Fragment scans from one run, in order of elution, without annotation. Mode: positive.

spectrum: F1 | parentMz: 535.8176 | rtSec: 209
- 133.084,100
- 89.057,67
- 177.110,55
- 527.307,55
- 535.816,44
- 525.333,36
- 188.101,35
- 527.815,23
- 166.086,22
- 276.157,22

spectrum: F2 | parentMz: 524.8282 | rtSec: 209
- 133.084,100
- 89.057,68
- 523.270,42
- 177.108,35
- 199.124,31
- 221.137,27
- 190.117,19
- 131.068,19
- 87.040,19
- 124.080,16

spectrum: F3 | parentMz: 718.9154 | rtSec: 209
- 718.910,100
- 710.894,97
- 133.083,83
- 710.404,79
- 708.434,49
- 699.411,46
- 711.401,41
- 707.912,36
- 393.202,29
- 711.912,25

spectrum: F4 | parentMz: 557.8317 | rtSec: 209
- 89.057,100
- 133.082,98
- 549.320,77
- 557.832,73
- 550.325,39
- 546.840,38
- 547.342,36
- 177.112,35
- 221.138,33
- 549.825,28

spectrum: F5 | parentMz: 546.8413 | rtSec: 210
- 133.083,100
- 89.058,92
- 177.110,78
- 545.290,72
- 144.076,23
- 265.166,19
- 221.137,18
- 254.138,18
- 243.148,17
- 199.124,16

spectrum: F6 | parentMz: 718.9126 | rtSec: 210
- 718.912,100
- 133.084,78
- 89.058,65
- 177.108,45
- 96.134,41
- 710.902,40
- 711.411,39
- 708.416,35
- 699.405,34
- 393.206,32

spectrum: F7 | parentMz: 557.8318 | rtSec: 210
- 133.083,100
- 557.831,96
- 549.317,56
- 549.819,56
- 89.057,53
- 546.841,36
- 177.111,36
- 547.342,34
- 276.156,29
- 210.114,29

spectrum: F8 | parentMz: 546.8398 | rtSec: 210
- 133.084,100
- 89.058,90
- 177.109,43
- 545.282,21
- 210.116,13
- 134.088,13
- 103.037,12
- 199.119,11
- 317.707,11
- 117.088,10

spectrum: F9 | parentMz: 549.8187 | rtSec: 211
- 89.058,100
- 133.083,85
- 177.112,69
- 221.133,27
- 166.088,20
- 309.192,19
- 254.137,14
- 102.065,14
- 188.111,13
- 131.070,12

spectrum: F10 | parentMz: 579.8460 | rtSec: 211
- 579.845,100
- 89.058,92
- 177.109,69
- 571.331,66
- 133.084,64
- 571.840,47
- 144.077,24
- 572.334,23
- 232.131,22
- 276.162,21

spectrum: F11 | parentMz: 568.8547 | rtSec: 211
- 133.083,100
- 89.057,69
- 177.108,49
- 567.296,43
- 221.137,30
- 188.099,21
- 265.161,20
- 199.127,19
- 283.173,18
- 560.336,17

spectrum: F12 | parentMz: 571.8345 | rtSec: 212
- 89.057,100
- 133.083,92
- 177.109,51
- 571.831,32
- 166.088,28
- 210.111,26
- 221.136,25
- 188.097,24
- 124.077,19
- 560.341,19

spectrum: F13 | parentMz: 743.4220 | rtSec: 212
- 743.411,100
- 740.908,71
- 740.397,51
- 89.055,45
- 741.428,31
- 133.082,31
- 732.421,29
- 732.915,26
- 686.837,15
- 699.924,15

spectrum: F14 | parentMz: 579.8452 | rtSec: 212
- 579.845,100
- 89.058,71
- 133.086,56
- 571.840,51
- 571.333,43
- 177.111,41
- 569.358,32
- 568.858,25
- 188.102,23
- 577.381,21

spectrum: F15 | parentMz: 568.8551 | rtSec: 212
- 133.085,100
- 177.110,79
- 89.056,65
- 567.304,55
- 166.092,24
- 210.114,24
- 188.101,21
- 221.134,20
- 144.074,19
- 568.861,18

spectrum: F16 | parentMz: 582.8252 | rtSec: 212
- 582.826,100
- 579.845,88
- 133.083,56
- 89.057,53
- 177.109,50
- 580.348,34
- 571.830,28
- 580.850,23
- 188.100,23
- 571.328,21

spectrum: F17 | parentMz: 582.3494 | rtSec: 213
- 133.084,100
- 177.111,88
- 89.058,63
- 221.137,54
- 579.846,51
- 580.351,35
- 571.330,31
- 579.315,27
- 571.830,21
- 199.125,17

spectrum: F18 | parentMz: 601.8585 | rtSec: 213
- 89.058,100
- 601.860,91
- 133.083,74
- 591.364,45
- 177.111,39
- 276.158,32
- 593.342,31
- 590.864,30
- 221.137,29
- 594.345,29

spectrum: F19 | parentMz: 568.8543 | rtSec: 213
- 133.085,100
- 567.302,93
- 89.057,76
- 221.136,40
- 243.153,33
- 102.066,32
- 210.115,29
- 232.130,26
- 199.120,25
- 177.108,23

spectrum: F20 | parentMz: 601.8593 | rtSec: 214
- 601.860,100
- 133.084,73
- 593.344,47
- 89.057,45
- 590.872,42
- 599.385,38
- 177.109,38
- 599.883,36
- 593.849,30
- 591.373,30

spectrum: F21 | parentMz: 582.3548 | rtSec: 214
- 133.083,100
- 89.058,72
- 177.111,44
- 221.133,27
- 199.121,20
- 155.097,20
- 580.353,19
- 579.319,15
- 80.053,14
- 188.097,13

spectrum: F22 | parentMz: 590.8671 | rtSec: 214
- 89.057,100
- 133.083,98
- 589.311,57
- 221.141,56
- 177.110,52
- 87.044,40
- 243.152,40
- 254.144,30
- 124.078,21
- 188.100,21

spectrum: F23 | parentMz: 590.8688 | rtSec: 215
- 89.056,100
- 133.084,99
- 177.111,65
- 221.136,34
- 166.086,24
- 589.295,23
- 309.185,20
- 265.159,19
- 134.087,17
- 589.333,17

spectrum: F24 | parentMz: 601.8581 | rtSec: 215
- 133.085,100
- 177.108,99
- 89.057,83
- 601.851,60
- 593.344,42
- 591.361,31
- 144.075,30
- 87.041,29
- 221.140,29
- 155.096,25

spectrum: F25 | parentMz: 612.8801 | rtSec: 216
- 133.085,100
- 89.057,65
- 177.109,43
- 611.335,42
- 210.115,28
- 254.148,21
- 144.077,20
- 609.854,19
- 612.875,17
- 87.044,17

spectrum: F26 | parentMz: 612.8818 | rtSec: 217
- 89.058,100
- 133.084,89
- 177.110,51
- 611.340,34
- 221.138,26
- 287.170,15
- 265.160,14
- 610.349,13
- 199.127,13
- 243.149,11

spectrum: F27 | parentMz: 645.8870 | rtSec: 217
- 645.883,100
- 133.083,47
- 89.056,39
- 177.109,35
- 643.904,23
- 637.360,22
- 644.024,21
- 144.077,15
- 634.896,15
- 637.886,14

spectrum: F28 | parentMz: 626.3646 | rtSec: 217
- 623.029,100
- 133.084,94
- 89.058,56
- 623.871,47
- 177.109,41
- 221.138,35
- 624.035,20
- 624.370,19
- 188.106,17
- 103.037,14

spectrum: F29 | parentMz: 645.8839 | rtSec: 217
- 645.886,100
- 643.406,46
- 133.084,40
- 637.874,32
- 89.058,29
- 177.111,29
- 634.894,23
- 637.363,22
- 643.918,22
- 635.395,21

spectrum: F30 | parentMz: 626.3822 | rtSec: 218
- 623.031,100
- 133.084,85
- 177.110,56
- 624.035,40
- 89.058,32
- 624.378,21
- 155.098,15
- 265.161,14
- 199.124,14
- 243.149,14

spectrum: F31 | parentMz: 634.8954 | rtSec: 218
- 133.083,100
- 89.057,73
- 633.344,36
- 177.111,35
- 265.163,20
- 221.138,19
- 634.896,19
- 631.376,18
- 80.052,15
- 626.381,15

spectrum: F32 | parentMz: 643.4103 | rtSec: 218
- 643.407,100
- 133.084,93
- 634.897,70
- 89.056,47
- 637.880,24
- 221.131,23
- 638.406,22
- 637.379,19
- 371.226,19
- 626.385,18

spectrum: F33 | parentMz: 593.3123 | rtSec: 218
- 593.316,100
- 343.163,40
- 591.329,21
- 344.171,13
- 89.057,8
- 345.179,8
- 574.986,7
- 177.109,7
- 580.305,6
- 573.341,6

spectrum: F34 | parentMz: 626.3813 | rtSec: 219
- 623.029,100
- 624.030,25
- 133.084,24
- 177.112,22
- 89.057,21
- 624.375,11
- 623.865,11
- 221.137,10
- 199.126,9
- 541.021,8

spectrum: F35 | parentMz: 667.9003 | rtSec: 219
- 667.899,100
- 133.084,68
- 665.924,50
- 89.057,46
- 665.420,35
- 656.906,32
- 254.144,21
- 659.880,20
- 166.086,19
- 298.160,15

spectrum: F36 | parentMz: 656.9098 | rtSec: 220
- 133.084,100
- 655.354,70
- 89.057,40
- 177.108,30
- 653.383,27
- 188.096,23
- 232.120,21
- 276.156,18
- 265.154,18
- 653.896,17

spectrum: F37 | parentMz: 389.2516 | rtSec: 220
- 389.249,100
- 257.078,16
- 365.951,4
- 380.681,4
- 387.178,4
- 127.107,4
- 157.083,4
- 149.021,4
- 337.216,4
- 354.187,4

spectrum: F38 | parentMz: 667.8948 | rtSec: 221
- 133.085,100
- 667.900,94
- 89.057,56
- 265.169,53
- 665.421,46
- 177.108,40
- 665.914,28
- 221.144,24
- 193.106,19
- 199.130,19

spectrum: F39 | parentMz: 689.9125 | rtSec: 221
- 689.918,100
- 678.919,67
- 89.057,43
- 687.423,41
- 177.111,41
- 687.954,34
- 681.387,33
- 133.081,29
- 679.427,19
- 221.133,18

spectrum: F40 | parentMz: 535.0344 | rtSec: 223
- 535.034,100
- 302.989,74
- 348.975,37
- 183.950,22
- 188.071,20
- 533.296,20
- 177.109,18
- 304.995,16
- 201.960,16
- 349.980,15

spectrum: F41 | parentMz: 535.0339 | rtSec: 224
- 302.986,100
- 535.040,78
- 348.978,50
- 293.961,23
- 188.070,19
- 321.001,19
- 201.959,16
- 533.283,13
- 142.068,12
- 303.991,12

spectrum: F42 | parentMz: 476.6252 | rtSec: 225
- 133.085,100
- 89.057,56
- 221.136,37
- 124.080,28
- 146.094,27
- 177.110,18
- 281.162,18
- 199.124,16
- 159.100,15
- 166.086,15

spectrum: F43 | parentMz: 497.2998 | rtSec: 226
- 215.126,100
- 89.057,49
- 479.286,46
- 177.110,34
- 133.084,28
- 216.130,27
- 414.336,20
- 102.064,17
- 210.117,14
- 221.137,14

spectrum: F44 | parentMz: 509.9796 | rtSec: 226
- 215.126,100
- 177.109,59
- 133.085,51
- 188.103,44
- 221.136,37
- 89.058,31
- 210.117,26
- 166.089,22
- 122.058,18
- 146.092,17

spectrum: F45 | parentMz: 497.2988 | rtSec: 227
- 215.127,100
- 133.083,30
- 177.108,24
- 89.057,23
- 479.277,21
- 303.177,16
- 259.155,15
- 480.292,11
- 80.052,9
- 87.041,9

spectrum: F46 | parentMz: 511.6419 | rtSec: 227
- 215.126,100
- 133.085,36
- 89.057,34
- 497.294,24
- 177.111,20
- 479.284,19
- 303.178,18
- 102.066,12
- 199.129,12
- 259.149,12

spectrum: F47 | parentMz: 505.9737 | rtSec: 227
- 133.082,100
- 89.057,96
- 177.113,93
- 124.079,36
- 102.066,29
- 155.100,27
- 221.136,20
- 265.163,19
- 199.122,18
- 146.093,17

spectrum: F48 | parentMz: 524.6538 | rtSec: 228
- 133.084,100
- 221.137,69
- 215.126,53
- 89.057,43
- 177.110,31
- 155.101,24
- 243.141,22
- 280.163,22
- 124.076,21
- 309.193,21

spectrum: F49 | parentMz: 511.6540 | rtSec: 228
- 215.126,100
- 89.057,51
- 133.083,51
- 479.285,31
- 259.150,28
- 177.115,26
- 497.293,19
- 155.099,17
- 188.103,17
- 303.181,15

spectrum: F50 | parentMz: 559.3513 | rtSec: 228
- 215.127,100
- 523.315,22
- 541.320,20
- 559.351,15
- 303.179,12
- 216.130,12
- 259.152,9
- 347.206,8
- 133.083,7
- 89.056,6

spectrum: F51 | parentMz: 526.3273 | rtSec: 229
- 133.083,100
- 89.057,79
- 177.112,58
- 221.136,30
- 215.127,28
- 155.097,26
- 166.087,25
- 199.124,20
- 146.091,19
- 243.140,18

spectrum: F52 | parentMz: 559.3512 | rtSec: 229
- 215.126,100
- 523.309,31
- 559.351,21
- 216.130,19
- 541.328,17
- 259.154,15
- 89.057,11
- 197.113,10
- 557.311,9
- 303.176,8

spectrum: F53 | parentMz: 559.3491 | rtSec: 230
- 215.126,100
- 541.323,18
- 523.313,16
- 303.181,13
- 557.642,12
- 89.056,10
- 259.160,9
- 216.130,8
- 542.327,7
- 133.084,5

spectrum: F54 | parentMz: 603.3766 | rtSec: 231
- 215.126,100
- 603.379,27
- 585.355,16
- 259.151,12
- 567.337,11
- 303.181,10
- 216.129,9
- 89.057,7
- 347.203,5
- 133.083,5

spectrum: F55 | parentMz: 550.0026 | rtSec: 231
- 133.084,100
- 89.058,55
- 124.080,48
- 166.088,35
- 102.065,29
- 168.104,20
- 155.097,19
- 173.080,19
- 221.145,18
- 131.066,18

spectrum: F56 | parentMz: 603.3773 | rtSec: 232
- 215.126,100
- 603.382,34
- 585.344,23
- 567.338,18
- 216.131,16
- 303.179,16
- 259.151,15
- 89.058,12
- 586.347,10
- 133.085,9

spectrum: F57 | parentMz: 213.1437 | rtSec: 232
- 213.144,100
- 84.958,9
- 192.083,9
- 195.134,9
- 109.058,8
- 149.937,7
- 125.982,6
- 107.084,5

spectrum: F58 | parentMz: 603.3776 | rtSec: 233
- 215.126,100
- 585.350,38
- 603.377,38
- 303.177,20
- 133.083,16
- 216.129,14
- 567.337,13
- 89.057,12
- 586.361,11
- 259.151,11

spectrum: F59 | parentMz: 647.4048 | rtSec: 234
- 215.126,100
- 647.402,26
- 629.375,20
- 303.177,15
- 89.058,12
- 216.130,10
- 259.151,8
- 611.353,7
- 133.083,7
- 241.138,6

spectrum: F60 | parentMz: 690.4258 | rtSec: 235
- 690.431,100
- 215.126,93
- 133.085,32
- 89.058,25
- 303.176,25
- 259.155,23
- 197.114,14
- 673.402,12
- 216.127,10
- 655.398,10

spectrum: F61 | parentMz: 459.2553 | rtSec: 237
- 459.260,100
- 375.149,11
- 89.057,10
- 175.081,9
- 370.428,9
- 451.754,8
- 223.129,8
- 443.314,7
- 142.126,7
- 350.086,7

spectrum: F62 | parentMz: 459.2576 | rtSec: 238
- 459.256,100
- 457.240,12
- 133.081,9
- 111.072,8
- 89.057,6
- 424.273,5
- 146.089,5
- 209.129,5
- 367.139,5
- 333.194,5

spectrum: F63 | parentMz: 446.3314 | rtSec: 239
- 428.314,100
- 429.314,33
- 128.070,16
- 271.203,15
- 430.330,15
- 161.132,12
- 243.102,6
- 418.817,6
- 253.199,6
- 140.103,5

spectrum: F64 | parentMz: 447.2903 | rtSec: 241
- 428.315,100
- 447.294,96
- 429.319,25
- 271.206,10
- 430.338,6
- 413.342,6
- 163.150,5
- 429.027,5
- 132.085,5
- 272.206,5

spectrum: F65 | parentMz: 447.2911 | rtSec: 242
- 447.292,100
- 428.317,46
- 429.318,12
- 271.202,9
- 410.298,5
- 430.331,4
- 381.276,4
- 338.190,4
- 429.112,4
- 371.185,4

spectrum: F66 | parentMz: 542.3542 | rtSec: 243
- 199.130,100
- 542.357,50
- 89.057,23
- 507.313,20
- 133.080,17
- 177.108,15
- 331.211,13
- 508.323,10
- 200.133,10
- 87.043,7

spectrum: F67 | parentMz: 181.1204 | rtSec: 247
- 181.121,100
- 163.113,17
- 178.113,10
- 82.901,7
- 121.062,7
- 159.938,6
- 122.054,5
- 157.973,5

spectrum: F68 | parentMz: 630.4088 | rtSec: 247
- 630.410,100
- 199.131,71
- 133.085,26
- 299.133,14
- 595.374,13
- 331.194,13
- 200.135,12
- 229.138,11
- 166.090,10
- 254.143,9

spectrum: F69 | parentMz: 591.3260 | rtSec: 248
- 591.333,100
- 466.230,30
- 589.305,19
- 199.131,18
- 299.141,14
- 467.238,14
- 464.221,10
- 133.081,8
- 465.229,6
- 406.206,5

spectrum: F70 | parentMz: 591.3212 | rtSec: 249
- 591.325,100
- 466.234,66
- 299.136,35
- 589.300,30
- 467.240,29
- 464.220,21
- 199.133,13
- 333.175,9
- 407.220,9
- 465.230,9

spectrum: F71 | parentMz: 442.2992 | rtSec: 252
- 143.104,100
- 425.278,17
- 144.109,10
- 133.086,9
- 271.205,8
- 426.285,7
- 273.149,5
- 231.156,5
- 425.135,4
- 425.221,4

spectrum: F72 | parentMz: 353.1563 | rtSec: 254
- 353.153,100
- 235.134,23
- 151.105,22
- 293.129,12
- 253.090,9
- 309.172,9
- 191.103,8
- 274.049,8
- 236.126,8
- 273.185,8

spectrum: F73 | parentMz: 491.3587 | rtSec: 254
- 430.331,100
- 491.358,72
- 273.219,39
- 412.323,22
- 255.206,22
- 161.129,17
- 383.287,16
- 431.335,15
- 121.063,14
- 274.221,14

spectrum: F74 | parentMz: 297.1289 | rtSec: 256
- 297.128,100
- 295.148,19
- 155.104,13
- 237.111,12
- 270.967,10
- 95.084,7
- 274.078,7
- 136.916,6
- 272.032,6
- 230.987,6

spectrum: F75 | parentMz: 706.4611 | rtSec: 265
- 143.105,100
- 706.463,74
- 689.439,25
- 133.087,13
- 89.058,11
- 691.359,9
- 703.216,9
- 595.937,9
- 157.118,8
- 190.129,8

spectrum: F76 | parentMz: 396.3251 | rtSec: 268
- 396.327,100
- 382.308,8
- 342.168,7
- 131.002,7
- 175.113,6
- 206.187,6
- 349.950,5
- 283.056,5
- 374.978,5
- 357.200,5

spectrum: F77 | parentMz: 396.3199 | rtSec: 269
- 396.325,100
- 147.119,5
- 250.142,5
- 328.292,5
- 279.837,4
- 143.102,4
- 377.277,4
- 222.910,4
- 145.099,4
- 225.003,3

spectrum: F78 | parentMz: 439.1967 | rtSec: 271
- 439.197,100
- 225.186,15
- 379.177,13
- 260.138,11
- 135.115,11
- 392.060,10
- 403.247,10
- 193.017,8
- 237.077,8
- 263.062,7

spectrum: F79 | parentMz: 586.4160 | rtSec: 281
- 299.136,100
- 225.184,90
- 586.421,39
- 221.139,39
- 243.198,39
- 242.101,35
- 256.059,30
- 569.395,29
- 464.184,29
- 525.236,27

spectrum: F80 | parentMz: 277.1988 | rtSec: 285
- 171.135,100
- 172.140,12
- 135.115,7
- 275.132,7
- 136.007,5
- 171.029,5
- 254.142,5
- 151.093,5
- 127.108,4
- 147.116,4

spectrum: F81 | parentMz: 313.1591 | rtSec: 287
- 313.162,100
- 311.188,23
- 279.231,10
- 259.122,8
- 221.089,7
- 150.091,7
- 163.106,7
- 95.079,7
- 151.115,7
- 247.089,7

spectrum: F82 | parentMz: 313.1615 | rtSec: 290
- 313.159,100
- 121.096,11
- 209.117,9
- 141.028,8
- 162.076,8
- 152.072,8
- 144.092,7
- 219.117,7
- 265.213,7
- 282.157,6

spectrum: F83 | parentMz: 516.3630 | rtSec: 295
- 171.136,100
- 514.359,26
- 497.333,22
- 172.139,10
- 498.334,6
- 133.083,4
- 89.057,4
- 177.110,2
- 303.215,1
- 516.363,1

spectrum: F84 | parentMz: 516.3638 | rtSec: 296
- 171.136,100
- 514.358,26
- 497.332,23
- 172.139,11
- 498.334,5
- 133.084,4
- 89.058,4
- 177.110,2
- 516.363,2
- 303.216,2

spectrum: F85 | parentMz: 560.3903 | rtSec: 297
- 171.136,100
- 558.384,56
- 541.357,24
- 172.139,12
- 542.361,7
- 133.084,5
- 89.057,4
- 560.389,3
- 177.110,3
- 303.216,2

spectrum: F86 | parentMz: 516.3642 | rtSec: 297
- 171.136,100
- 514.357,25
- 497.332,21
- 172.140,11
- 498.333,5
- 133.083,4
- 89.057,4
- 303.214,2
- 516.359,2
- 177.110,1

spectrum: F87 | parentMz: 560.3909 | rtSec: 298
- 171.136,100
- 558.384,36
- 541.358,18
- 172.140,10
- 133.084,6
- 89.058,5
- 542.365,4
- 177.109,2
- 560.389,2
- 303.213,1

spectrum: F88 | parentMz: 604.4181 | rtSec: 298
- 171.136,100
- 602.411,57
- 585.384,18
- 172.139,12
- 89.058,6
- 133.084,6
- 586.388,4
- 604.417,3
- 177.111,3
- 463.251,2

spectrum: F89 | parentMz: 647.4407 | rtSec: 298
- 171.136,100
- 647.440,21
- 629.410,14
- 172.140,9
- 133.084,7
- 89.057,6
- 630.412,4
- 177.111,3
- 303.219,2
- 221.136,1

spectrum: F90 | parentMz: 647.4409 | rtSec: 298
- 171.136,100
- 647.441,32
- 629.411,19
- 172.139,10
- 133.084,8
- 630.416,7
- 89.058,7
- 177.110,3
- 631.418,2
- 215.163,2

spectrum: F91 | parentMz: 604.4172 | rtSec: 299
- 171.136,100
- 602.412,52
- 585.385,17
- 172.140,10
- 133.084,7
- 89.058,6
- 586.388,5
- 604.416,4
- 177.109,3
- 303.213,2

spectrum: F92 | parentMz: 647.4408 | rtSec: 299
- 171.136,100
- 647.441,21
- 629.411,14
- 172.139,10
- 133.083,9
- 89.057,6
- 630.413,5
- 177.111,2
- 303.216,1
- 215.163,1

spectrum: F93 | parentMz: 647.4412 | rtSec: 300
- 171.136,100
- 647.440,21
- 629.410,11
- 172.140,9
- 133.083,8
- 89.058,5
- 630.413,4
- 177.110,3
- 215.165,1

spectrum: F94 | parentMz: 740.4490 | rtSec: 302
- 740.449,100
- 736.493,3
- 172.141,3
- 595.334,3
- 737.502,3
- 738.503,2
- 171.134,2

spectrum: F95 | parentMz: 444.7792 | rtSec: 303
- 171.136,100
- 429.118,13
- 172.143,11
- 127.109,10
- 89.057,7
- 149.024,7
- 221.136,6
- 166.067,5
- 385.088,5
- 177.107,4

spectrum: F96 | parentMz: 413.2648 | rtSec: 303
- 413.264,100
- 171.135,58
- 127.108,16
- 172.141,10
- 411.298,7
- 411.248,6
- 133.091,5
- 229.141,5
- 367.258,5
- 411.125,5

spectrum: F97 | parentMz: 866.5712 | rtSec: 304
- 171.136,100
- 866.575,59
- 215.164,11
- 849.544,10
- 89.057,8
- 133.081,6
- 173.144,6
- 863.533,6
- 162.141,5
- 864.455,5

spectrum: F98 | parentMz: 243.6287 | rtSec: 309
- 232.121,100
- 214.107,53
- 119.084,49
- 223.113,41
- 81.067,40
- 114.983,30
- 240.113,28
- 174.184,27
- 161.135,25
- 181.099,25

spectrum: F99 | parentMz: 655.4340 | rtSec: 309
- 371.257,100
- 389.268,47
- 655.438,30
- 98.982,26
- 325.248,25
- 372.262,23
- 353.248,20
- 390.268,20
- 326.257,16
- 653.282,14

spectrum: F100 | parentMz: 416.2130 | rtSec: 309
- 119.083,100
- 120.087,19
- 135.077,11
- 133.062,5
- 416.217,5
- 129.054,5
- 281.149,4
- 341.203,4
- 391.144,4
- 215.177,3

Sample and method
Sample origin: Homo sapiens
Acquired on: maXis impact HD
Study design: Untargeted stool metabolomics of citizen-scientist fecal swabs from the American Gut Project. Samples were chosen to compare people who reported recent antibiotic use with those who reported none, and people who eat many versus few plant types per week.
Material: stool (fecal swab)
Extract: 90% ethanol-water
Method: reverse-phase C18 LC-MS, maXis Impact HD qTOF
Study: American Gut Phase 1 - Metabolomics
Repository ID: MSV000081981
